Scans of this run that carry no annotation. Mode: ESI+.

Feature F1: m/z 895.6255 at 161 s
          m/z (Th)  RelativeIntensity
          782.5667               1000
          184.0742                298
          783.5735                205
          837.6254                 66
          782.5043                 30
          784.3826                 22

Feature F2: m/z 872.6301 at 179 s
          m/z (Th)  RelativeIntensity
          759.5715               1000
          760.5826                260
          184.0744                192
          758.5739                181
          186.0744                 81
          139.0721                 80
          185.0765                 79
          759.3224                 38
          575.4954                 24
          814.6094                 24

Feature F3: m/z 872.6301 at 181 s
          m/z (Th)  RelativeIntensity
          759.5721               1000
          184.0732                585
          760.5822                345
          758.5706                141
          185.0759                 99
          872.6351                 83
          759.5051                 37
          575.4927                 36
          574.2735                 31
          573.4652                 30

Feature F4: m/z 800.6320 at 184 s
          m/z (Th)  RelativeIntensity
          184.0731               1000
          800.6422                218
          782.5655                186
          185.0760                 64
          783.5720                 40
          124.9993                 34
          128.0791                 22

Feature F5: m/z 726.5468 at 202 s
          m/z (Th)  RelativeIntensity
          184.0733               1000
          585.5250                619
          726.5552                596
          337.2722                427
          363.2883                332
           87.0443                170
          667.4847                138
           60.0434                137
          461.2764                118
          364.2915                116

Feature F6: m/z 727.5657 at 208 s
          m/z (Th)  RelativeIntensity
          184.0736               1000
          727.5718                267
          337.2745                227
          709.5527                154
          586.5234                146
          392.2909                129
          391.2816                 87
          668.4853                 71
          587.5208                 65
          269.2235                 54

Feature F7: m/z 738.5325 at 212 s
          m/z (Th)  RelativeIntensity
          184.0726               1000
          361.2743                588
          287.2379                508
           86.0601                482
          597.4822                466
          186.0789                455
          123.1133                301
           75.0997                246
          282.2719                201
          185.0770                175

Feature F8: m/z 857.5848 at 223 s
          m/z (Th)  RelativeIntensity
          184.0734               1000
          857.5856                918
          744.5498                 99
          185.0757                 93
          744.5758                 86
          727.4973                 64
          181.1669                 49
          798.5087                 45
          799.5396                 42
          799.5823                 38

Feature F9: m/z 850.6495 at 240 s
          m/z (Th)  RelativeIntensity
          184.0734               1000
          832.5825                176
          791.5133                138
           85.0999                137
          459.2681                104
          185.0725                 81
          833.5860                 74
           86.0942                 42
          228.0769                 40
          806.0699                 36

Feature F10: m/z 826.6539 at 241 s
          m/z (Th)  RelativeIntensity
          184.0733               1000
          826.6558                680
          808.5857                124
          185.0746                 96
          768.5899                 63
          228.0765                 59
          186.0825                 51
          769.5872                 46
          809.5889                 38
          782.5540                 34

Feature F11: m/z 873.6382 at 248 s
          m/z (Th)  RelativeIntensity
          760.5828               1000
          761.5881                304
          184.0718                204
           59.0488                 61
          759.5665                 59
          761.2966                 32
          185.0687                 27
          873.6429                 25
          614.5308                 23
          761.5016                 23

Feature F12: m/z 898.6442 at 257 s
          m/z (Th)  RelativeIntensity
          786.5980               1000
          785.5881                577
          184.0726                231
          784.5828                 57
          784.5360                 40
          104.1071                 38
          784.6594                 32
          787.2833                 30
          184.0289                 25
          763.5910                 20

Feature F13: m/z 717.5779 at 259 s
          m/z (Th)  RelativeIntensity
          184.0733               1000
          717.5737                125
          104.1062                 28
          576.5060                 26

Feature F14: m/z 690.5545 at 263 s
          m/z (Th)  RelativeIntensity
          184.0730               1000
          690.5450                276
          185.0753                165
          104.1055                 73
          133.0818                 72
          549.4883                 29

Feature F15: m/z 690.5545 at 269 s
          m/z (Th)  RelativeIntensity
          184.0728               1000
          690.5485                184
          185.0769                171
          337.1540                 44
          105.1092                 37

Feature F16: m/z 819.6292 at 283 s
          m/z (Th)  RelativeIntensity
          761.5836               1000
          184.0719                465
          762.5990                 96
          185.0776                 62
          802.5309                 57
          635.3934                 57
          707.5306                 51
          761.4443                 47
          706.5421                 46
          760.5853                 36

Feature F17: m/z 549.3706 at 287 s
          m/z (Th)  RelativeIntensity
          549.3729               1000
          184.0720                587
          104.1067                540
          105.1104                277
          100.0435                163
          165.0915                137
          186.0796                123
          185.0755                115
          284.1088                114
          532.3779                 76

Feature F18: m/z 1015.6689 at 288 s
          m/z (Th)  RelativeIntensity
         1015.6714               1000
          520.3364                160
          496.3416                100
          184.0737                 39
          461.2411                 35
          623.4431                 34
          610.7590                 27
          704.3889                 26
          600.4805                 22
          546.3436                 20

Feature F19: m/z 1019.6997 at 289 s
          m/z (Th)  RelativeIntensity
         1019.6989               1000
          524.3730                161
          496.3364                121
          104.1062                105
          184.0704                 79
          627.4833                 37
          525.5997                 31
          758.5667                 22
          105.1122                 21
          771.1815                 21

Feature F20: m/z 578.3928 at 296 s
          m/z (Th)  RelativeIntensity
          520.3396               1000
          184.0719                478
          104.1055                232
          521.3381                138
          185.0723                 83
          339.2813                 77
          133.0852                 63
          309.1849                 57
          137.1299                 53
          114.0626                 48

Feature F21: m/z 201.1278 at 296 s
          m/z (Th)  RelativeIntensity
          129.1053               1000
           94.0650                235
          101.0597                226
          201.1284                104

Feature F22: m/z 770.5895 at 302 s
          m/z (Th)  RelativeIntensity
          184.0734               1000
          770.5880                613
          629.5490                219
          752.5513                 86
          569.3343                 54
           72.0787                 53
          581.5364                 52
           86.0948                 46
           81.0691                 46
          525.3690                 44

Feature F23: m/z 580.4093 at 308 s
          m/z (Th)  RelativeIntensity
          522.3531               1000
          184.0717                299
          104.1083                207
          523.3607                166
          504.3429                 86
           69.0712                 69
          105.1103                 48
          126.0900                 44
          283.1215                 40
          159.0812                 39

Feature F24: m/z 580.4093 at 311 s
          m/z (Th)  RelativeIntensity
          522.3535               1000
          184.0722                584
          523.3468                268
          280.2177                116
          185.0773                112
          126.1364                 91
          323.0098                 73
          104.1065                 59
          340.2837                 52
          211.1629                 51

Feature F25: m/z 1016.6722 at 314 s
          m/z (Th)  RelativeIntensity
         1016.6697               1000
          496.3402                134
          521.3442                120
          184.0711                 91
          522.3564                 83
          624.4416                 60
          623.4264                 55
          185.0762                 44
          521.2455                 40
          581.0911                 27

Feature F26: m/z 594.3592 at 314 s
          m/z (Th)  RelativeIntensity
          202.1251               1000
          478.3270                530
          104.1063                143
          201.1277                117
          479.3327                 98
          203.1226                 82
          594.3587                 75
          311.3188                 57
          130.1026                 56
          216.9066                 51

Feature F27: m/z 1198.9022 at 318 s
          m/z (Th)  RelativeIntensity
         1198.9059               1000
          184.0726                364
          703.5721                247
          496.3321                142
          183.1883                102
          679.3893                 62
          185.0153                 39
         1187.0688                 36
          675.5332                 28
          183.8629                 27

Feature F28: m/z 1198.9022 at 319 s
          m/z (Th)  RelativeIntensity
         1198.9006               1000
          184.0748                173
         1114.5688                133
          703.5633                102
          496.3432                 87
          679.4028                 65
          104.1082                 58
          497.3351                 49
          705.0964                 21
          838.7216                 18

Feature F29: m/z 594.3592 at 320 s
          m/z (Th)  RelativeIntensity
          202.1235               1000
          104.1068                504
          184.0752                360
          520.3384                273
          478.3317                256
          201.1248                146
          203.1280                127
          204.1251                116
          327.3337                 94
          282.0880                 74

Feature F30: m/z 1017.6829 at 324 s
          m/z (Th)  RelativeIntensity
         1017.6831               1000
          496.3379                115
          184.0722                 80
          185.0694                 51
          497.3475                 40
          522.3539                 37
          104.1082                 36
           59.0601                 26
          339.2889                 16
          498.3427                 16

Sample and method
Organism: Homo sapiens
Instrument: 6545 Q-TOF LC/MS
Dose: 10 uL injection
Title: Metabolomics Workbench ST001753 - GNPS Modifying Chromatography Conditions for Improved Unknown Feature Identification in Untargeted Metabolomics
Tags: GNPS
MassIVE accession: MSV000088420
